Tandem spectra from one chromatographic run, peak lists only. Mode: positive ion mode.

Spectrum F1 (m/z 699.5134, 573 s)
LARGE, 25-100%: 696.0094; 696.5123; 697.0115
SMALL, 0-25%: 173.1539; 309.2785; 697.5107; 698.0074

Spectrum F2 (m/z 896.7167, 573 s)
LARGE, 25-100%: 115.1148; 173.1566; 174.1586; 175.1364; 233.1696; 243.9505; 283.2610; 289.2466; 307.2679; 312.2227; 343.2146; 405.3429; 429.2783; 576.5115; 668.4567; 814.5744; 891.1564; 894.6619

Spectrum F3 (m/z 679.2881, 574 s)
LARGE, 25-100%: 337.1051; 365.1365; 366.1385
SMALL, 0-25%: 175.1345; 283.2626; 338.1098; 367.1423; 551.3271; 677.4838; 677.5640

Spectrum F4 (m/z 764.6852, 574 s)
LARGE, 25-100%: 283.2631; 284.2652; 762.2220; 762.6461; 762.6887
SMALL, 0-25%: 107.9658; 117.0890; 134.0714; 137.1018; 147.1189; 184.1157; 287.0057; 291.2145; 323.2924; 427.7976; 435.2358; 617.4523; 698.9926

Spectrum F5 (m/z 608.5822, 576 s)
LARGE, 25-100%: 262.2521; 295.1931; 572.5383; 590.5496; 591.5513
SMALL, 0-25%: 115.1103; 173.1541; 175.1319; 243.1772; 272.1985; 273.1711; 301.2179; 309.2784; 429.2715; 560.5426; 572.5850; 573.5393; 592.5479

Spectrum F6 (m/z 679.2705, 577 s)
LARGE, 25-100%: 337.1035; 365.1362; 366.1396
SMALL, 0-25%: 283.2638; 338.1058; 339.1099; 367.1419; 677.6083

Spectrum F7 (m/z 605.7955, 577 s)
LARGE, 25-100%: 262.2533; 280.2642; 590.5524; 591.5508
SMALL, 0-25%: 250.2549; 263.2541; 277.1849; 365.1353; 366.1412; 385.8056; 576.3632; 587.5192; 598.1224; 598.7675; 600.1071; 600.4345; 603.4724; 603.7954

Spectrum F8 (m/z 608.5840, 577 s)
LARGE, 25-100%: 262.2541; 295.1891; 590.5506; 591.5493
SMALL, 0-25%: 173.1532; 185.1309; 245.2178; 247.1697; 250.2529; 261.1863; 296.2027; 301.2162; 560.5389; 561.5410; 572.5352; 573.5414; 592.5532; 593.5526

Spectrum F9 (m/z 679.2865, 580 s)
LARGE, 25-100%: 337.1046; 365.1366; 366.1384
SMALL, 0-25%: 233.1683; 338.1101; 361.2337; 367.1412; 368.1463; 663.4565; 676.4680

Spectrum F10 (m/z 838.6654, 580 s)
LARGE, 25-100%: 115.0785; 117.0894; 173.1531; 174.1538; 183.2078; 231.1926; 233.1734; 291.2214; 299.2460; 309.2824; 310.2876; 365.1328; 429.2736; 830.0804; 834.6984; 835.6974; 836.7021; 837.1100

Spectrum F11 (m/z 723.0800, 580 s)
LARGE, 25-100%: 117.0926; 141.1117; 283.2613; 284.2701; 310.2808; 381.1077; 720.5608; 720.6360; 721.3255; 721.5356
SMALL, 0-25%: 173.1539; 311.2925; 337.1036; 469.2986; 660.0889; 714.8621; 719.8812; 720.0229

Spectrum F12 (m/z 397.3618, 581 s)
LARGE, 25-100%: 98.9861; 105.0725; 123.1162; 133.0899; 145.0990; 157.0976; 161.1252; 166.9898; 171.1181; 178.1116; 180.1766; 190.9000; 226.9530; 251.0494; 313.7844; 341.2209; 394.3660; 395.3663

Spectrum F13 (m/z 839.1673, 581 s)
LARGE, 25-100%: 115.1116; 116.1152; 117.0913; 161.0975; 173.1521; 175.1325; 227.1995; 228.2061; 231.1960; 232.2037; 251.1817; 269.7221; 299.2354; 310.2831; 347.2838; 836.6326; 836.6843; 837.6188

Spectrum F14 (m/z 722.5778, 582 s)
LARGE, 25-100%: 173.1539; 283.2628; 284.2660; 356.7830; 381.1068; 714.0400; 714.5423; 717.5025; 720.2195; 720.5657; 720.6336
SMALL, 0-25%: 175.1346; 231.1987; 369.2649; 718.9048; 719.5052; 720.5252; 720.8828

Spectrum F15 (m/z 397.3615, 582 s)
LARGE, 25-100%: 107.0875; 136.1211; 147.0779; 157.1026; 159.1176; 184.8854; 192.9465; 195.1243; 196.1245; 201.1317; 237.1684; 239.1505; 243.9392; 265.1763; 338.1025; 378.3219; 395.2708; 395.3736

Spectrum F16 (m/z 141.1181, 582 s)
LARGE, 25-100%: 112.0854
SMALL, 0-25%: 98.0743; 123.0700

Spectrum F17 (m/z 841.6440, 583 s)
LARGE, 25-100%: 173.1507; 838.6337; 839.1342; 839.6389
SMALL, 0-25%: 101.0951; 117.0899; 149.1321; 159.1412; 174.1550; 231.1948; 232.1946; 233.1788; 239.1536; 243.1736; 296.2508; 305.2463; 337.1054; 839.2609

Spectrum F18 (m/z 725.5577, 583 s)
LARGE, 25-100%: 722.5536; 723.0544; 723.5571
SMALL, 0-25%: 115.1123; 116.1131; 117.0915; 173.1535; 175.1329; 231.1964; 234.1803; 337.1007; 382.1046; 387.2732; 714.5385; 715.5638; 716.5229; 723.3290; 724.0532

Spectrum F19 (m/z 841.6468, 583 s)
LARGE, 25-100%: 173.1539; 838.6360; 839.1367; 839.6382
SMALL, 0-25%: 115.1130; 117.0909; 175.1361; 214.1547; 230.2153; 231.1988; 246.1778; 371.2390; 496.4075; 619.4547; 831.1144; 839.4984; 839.5646; 840.1282

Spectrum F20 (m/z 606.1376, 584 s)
LARGE, 25-100%: 173.1519; 231.1968; 243.1705; 255.2304; 259.1692; 262.2524; 294.9381; 350.3082; 365.1399; 366.1384; 590.5414; 591.5405; 598.4521; 598.7911; 599.1375; 599.7755; 600.4066; 604.1342

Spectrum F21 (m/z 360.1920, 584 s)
LARGE, 25-100%: 105.0335; 163.0757
SMALL, 0-25%: 164.0790

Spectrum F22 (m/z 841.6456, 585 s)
LARGE, 25-100%: 838.6328; 839.1361; 839.6407
SMALL, 0-25%: 115.1113; 149.1369; 173.1518; 175.1319; 231.1952; 233.1736; 255.2336; 289.2360; 369.2589; 485.3374; 546.3692; 837.9344; 838.3028; 838.4502; 840.1376

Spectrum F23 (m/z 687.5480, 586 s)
LARGE, 25-100%: 309.2781; 310.2844
SMALL, 0-25%: 109.1015; 255.2257; 269.2564; 275.1628; 283.2678; 307.2582; 311.2877; 365.1396; 401.2328; 411.3740; 619.4545; 651.0270; 685.4379; 685.5119; 685.5979; 686.0229

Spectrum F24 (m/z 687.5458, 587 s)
LARGE, 25-100%: 309.2782
SMALL, 0-25%: 109.1009; 133.0932; 214.1689; 224.1790; 255.2308; 269.2493; 307.2627; 310.2803; 353.3078; 391.2570; 401.2272; 683.8299; 684.0084; 685.1685; 685.4611; 685.5272; 686.0239

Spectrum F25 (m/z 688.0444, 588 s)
LARGE, 25-100%: 255.2323; 309.2793; 686.5146
SMALL, 0-25%: 111.1225; 224.1403; 263.1663; 269.2438; 298.7404; 307.2618; 308.2680; 341.1733; 352.8993; 361.2396; 365.1327; 401.2340; 550.8995; 684.5460; 685.4998

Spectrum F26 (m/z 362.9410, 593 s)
LARGE, 25-100%: 105.0331; 163.0764; 164.0806
SMALL, 0-25%: 106.0360; 107.0465; 158.9675; 165.0803; 221.1175; 243.1059

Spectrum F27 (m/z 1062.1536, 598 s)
LARGE, 25-100%: 141.1143
SMALL, 0-25%: 112.0871; 113.0865; 142.1162; 160.0821; 217.1352; 237.1407; 241.1500; 255.1518; 273.8747; 437.1956; 586.2620; 598.5875; 631.8024; 660.3999; 729.3723; 980.0669; 1043.9215

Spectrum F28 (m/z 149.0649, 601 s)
LARGE, 25-100%: 91.0552; 97.9679; 105.0337; 107.9326; 110.0081; 112.9547; 124.9852; 128.9529; 130.0079; 130.9687; 132.0027; 132.9593; 147.1163

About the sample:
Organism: Homo sapiens
Instrument: maXis
Sample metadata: material: skin swab
Title: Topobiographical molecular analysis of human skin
